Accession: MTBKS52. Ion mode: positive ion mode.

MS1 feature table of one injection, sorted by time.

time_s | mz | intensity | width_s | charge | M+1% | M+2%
806 | 139.994 | 1.0e2 | 9 | - | - | -
806 | 243.887 | 3.2e1 | 5 | - | - | -
806 | 101.009 | 1.7e1 | 8 | - | - | -
807 | 619.441 | 8.0e0 | 5 | - | - | -
807 | 114.078 | 6.1e0 | 5 | - | - | -
807 | 487.367 | 4.5e1 | 14 | - | - | -
807 | 113.969 | 3.6e1 | 6 | - | - | -
808 | 140.997 | 5.6e1 | 3 | - | - | -
808 | 154.973 | 4.1e1 | 2 | - | - | -
808 | 171.152 | 7.1e0 | 6 | - | - | -
809 | 408.370 | 5.1e0 | 4 | - | - | -
809 | 182.971 | 8.5e1 | 4 | - | - | -
809 | 111.523 | 5.5e1 | 11 | - | - | -
809 | 128.959 | 1.7e1 | 3 | - | - | -
810 | 435.252 | 4.2e1 | 9 | - | - | -
810 | 101.068 | 1.8e1 | 4 | - | - | -
810 | 530.170 | 1.4e1 | 6 | - | - | -
810 | 488.317 | 5.0e0 | 3 | - | - | -
811 | 144.984 | 1.6e1 | 4 | - | - | -
811 | 137.970 | 2.2e1 | 3 | - | - | -
811 | 450.430 | 1.3e1 | 3 | - | - | -
812 | 458.243 | 2.4e1 | 5 | - | - | -
812 | 336.326 | 6.3e0 | 3 | - | - | -
812 | 263.241 | 2.8e1 | 7 | - | - | -
812 | 355.275 | 8.1e0 | 5 | - | - | -
813 | 417.246 | 7.1e1 | 10 | - | - | -
813 | 113.966 | 2.8e1 | 10 | - | - | -
813 | 141.988 | 4.0e1 | 4 | - | - | -
813 | 243.889 | 3.4e1 | 6 | - | - | -
813 | 167.990 | 7.1e0 | 5 | - | - | -
814 | 115.966 | 3.1e1 | 9 | - | - | -
814 | 138.979 | 2.0e1 | 6 | - | - | -
814 | 108.019 | 6.1e0 | 5 | - | - | -
815 | 113.018 | 4.3e1 | 2 | - | - | -
815 | 223.998 | 5.0e1 | 10 | - | - | -
815 | 450.403 | 1.4e1 | 6 | - | - | -
815 | 101.509 | 1.4e1 | 5 | - | - | -
816 | 141.976 | 7.1e1 | 4 | - | - | -
816 | 241.889 | 3.3e1 | 3 | - | - | -
816 | 140.959 | 1.7e1 | 4 | - | - | -
816 | 606.572 | 8.0e0 | 6 | - | - | -
817 | 443.337 | 3.9e1 | 7 | - | - | -
818 | 458.230 | 1.6e1 | 4 | - | - | -
818 | 418.295 | 7.1e0 | 4 | - | - | -
818 | 429.354 | 6.1e0 | 6 | - | - | -
819 | 489.180 | 1.5e1 | 3 | - | - | -
819 | 648.633 | 1.1e1 | 3 | - | - | -
819 | 101.515 | 1.1e1 | 4 | - | - | -
820 | 101.071 | 2.9e1 | 5 | - | - | -
820 | 108.024 | 7.1e0 | 2 | - | - | -
821 | 113.962 | 2.7e1 | 6 | - | - | -
821 | 128.954 | 1.2e1 | 6 | - | - | -
821 | 560.522 | 9.1e0 | 5 | - | - | -
821 | 182.968 | 6.8e1 | 12 | - | - | -
822 | 143.966 | 7.7e1 | 26 | - | - | -
822 | 115.963 | 3.2e1 | 5 | - | - | -
822 | 101.507 | 1.1e1 | 4 | - | - | -
822 | 100.970 | 6.1e0 | 5 | - | - | -
823 | 142.992 | 2.4e1 | 5 | - | - | -
823 | 100.014 | 1.8e1 | 5 | - | - | -
823 | 114.073 | 6.1e0 | 4 | - | - | -
823 | 412.400 | 7.1e0 | 9 | - | - | -
824 | 124.959 | 1.2e1 | 5 | - | - | -
824 | 377.315 | 1.2e1 | 5 | - | - | -
825 | 115.968 | 3.5e1 | 12 | - | - | -
825 | 399.304 | 2.8e1 | 8 | - | - | -
825 | 113.970 | 2.5e1 | 4 | - | - | -
826 | 443.338 | 2.6e1 | 4 | - | - | -
826 | 138.974 | 2.1e1 | 6 | - | - | -
826 | 241.882 | 1.8e1 | 5 | - | - | -
826 | 504.459 | 1.1e1 | 5 | - | - | -
827 | 111.521 | 6.3e1 | 16 | - | - | -
827 | 101.075 | 2.3e1 | 10 | - | - | -
827 | 223.997 | 5.1e1 | 4 | - | - | -
827 | 110.019 | 4.6e1 | 29 | - | - | -
827 | 113.017 | 3.4e1 | 15 | - | - | -
827 | 550.527 | 1.5e1 | 7 | - | - | -
827 | 400.345 | 8.3e0 | 2 | - | - | -
828 | 746.520 | 1.0e1 | 3 | - | - | -
828 | 141.981 | 6.1e1 | 4 | - | - | -
828 | 117.958 | 1.1e1 | 6 | - | - | -
829 | 337.280 | 7.6e1 | 6 | - | - | -
829 | 166.985 | 7.0e0 | 5 | - | - | -
830 | 141.000 | 5.4e1 | 5 | - | - | -
830 | 154.973 | 3.6e1 | 6 | - | - | -
831 | 313.904 | 1.6e1 | 5 | - | - | -
831 | 545.379 | 9.1e0 | 3 | - | - | -
832 | 457.246 | 3.9e1 | 5 | - | - | -
832 | 145.963 | 2.8e1 | 8 | - | - | -
832 | 436.388 | 7.1e0 | 4 | - | - | -
832 | 112.111 | 5.5e0 | 4 | - | - | -
833 | 337.285 | 7.0e1 | 7 | - | - | -
833 | 100.014 | 2.1e1 | 2 | - | - | -
833 | 580.605 | 1.4e1 | 5 | - | - | -
833 | 363.325 | 1.3e1 | 5 | - | - | -
833 | 223.994 | 6.7e1 | 2 | - | - | -
833 | 518.482 | 1.5e1 | 5 | - | - | -
833 | 504.437 | 8.1e0 | 3 | - | - | -
834 | 355.291 | 2.9e1 | 4 | - | - | -
834 | 443.343 | 2.1e1 | 5 | - | - | -
